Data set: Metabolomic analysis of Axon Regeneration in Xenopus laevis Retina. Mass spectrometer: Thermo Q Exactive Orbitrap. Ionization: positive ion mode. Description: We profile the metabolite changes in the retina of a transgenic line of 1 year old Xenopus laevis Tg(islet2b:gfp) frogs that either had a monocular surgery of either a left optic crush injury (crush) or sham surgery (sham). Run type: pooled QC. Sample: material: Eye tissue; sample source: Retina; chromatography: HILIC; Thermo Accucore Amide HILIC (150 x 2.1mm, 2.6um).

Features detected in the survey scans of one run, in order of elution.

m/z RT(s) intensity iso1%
79.0296 198 2.1e5 -
858.5982 198 8.6e4 -
202.1798 199 5.4e5 -
778.5368 200 7.0e5 46
89.6177 200 5.3e5 -
790.5730 200 2.0e5 52
837.6075 200 1.7e5 -
207.1125 200 8.2e4 -
84.5083 201 4.0e5 -
883.6016 201 1.6e5 -
764.5576 201 1.5e5 -
339.2004 201 1.2e5 -
766.5732 201 9.6e4 -
86.7271 201 9.5e4 -
80.0500 202 2.4e5 -
284.3252 202 1.6e5 -
371.3261 202 9.2e4 -
718.5372 202 8.0e4 -
89.8416 202 6.8e4 -
730.5368 203 1.3e6 50
782.5694 203 1.2e6 47
756.5527 203 4.8e5 45
81.3938 203 4.3e5 -
792.5890 203 4.2e5 -
746.5689 203 2.8e5 -
754.5367 203 2.2e5 51
89.6169 203 1.6e5 -
84.2844 203 1.5e5 -
89.3937 203 1.3e5 -
256.0245 203 9.0e4 -
822.5992 203 8.4e4 -
821.5866 203 7.8e4 -
746.6046 204 1.2e6 42
786.5998 204 8.4e5 48
706.5371 204 7.0e5 42
84.5084 204 4.8e5 -
784.5854 204 4.5e5 63
718.5735 204 4.1e5 45
704.5213 204 4.1e5 42
155.1540 204 2.9e5 -
186.1486 204 2.9e5 -
84.6199 204 1.8e5 -
81.5053 204 1.8e5 -
716.5576 204 1.6e5 -
554.2867 204 1.5e5 -
794.6054 204 1.3e5 -
200.1658 204 1.3e5 -
728.5210 204 8.6e4 -
848.6145 204 7.9e4 -
765.5609 204 7.6e4 -
788.6163 205 3.8e5 51
744.5888 205 2.1e5 65
84.5076 205 1.5e5 -
744.5528 205 1.1e5 -
426.3568 206 3.6e5 -
83.0532 206 2.1e5 -
83.0683 206 1.7e5 -
734.5694 207 1.4e6 57
440.2668 207 1.3e5 -
279.0845 207 9.4e4 -
104.0709 207 7.6e4 -
184.1693 208 1.4e5 -
100.0760 208 9.1e4 -
598.3128 208 7.6e4 -
81.6178 208 7.2e4 -
136.1119 209 4.9e5 -
153.1384 209 1.4e5 -
157.1334 209 7.6e4 -
83.0565 210 3.5e5 -
202.1798 210 3.0e5 -
222.0547 210 7.0e4 -
219.1125 210 6.7e4 -
880.5107 212 1.0e6 54
526.2650 212 9.8e4 -
211.0560 212 8.7e4 -
357.3468 212 8.0e4 -
95.0244 213 6.7e5 -
139.0694 213 1.3e5 -
107.0606 213 8.7e4 -
101.1094 213 6.7e4 -
420.3311 214 1.5e5 -
178.1336 214 8.5e4 -
112.0507 214 7.7e4 -
191.1540 214 6.9e4 -
378.1973 215 7.6e5 -
426.3568 215 3.7e5 -
578.9045 215 3.5e5 -
608.2824 215 2.6e5 35
504.3075 215 2.3e5 -
554.9044 215 2.0e5 -
472.3411 215 1.7e5 -
555.3628 215 1.6e5 -
448.3412 215 1.5e5 -
564.8890 215 1.5e5 -
548.2737 215 1.5e5 -
428.3727 215 1.4e5 -
385.3781 215 1.1e5 -
393.2851 215 9.8e4 -
558.1817 215 9.5e4 -
654.3969 215 9.2e4 -
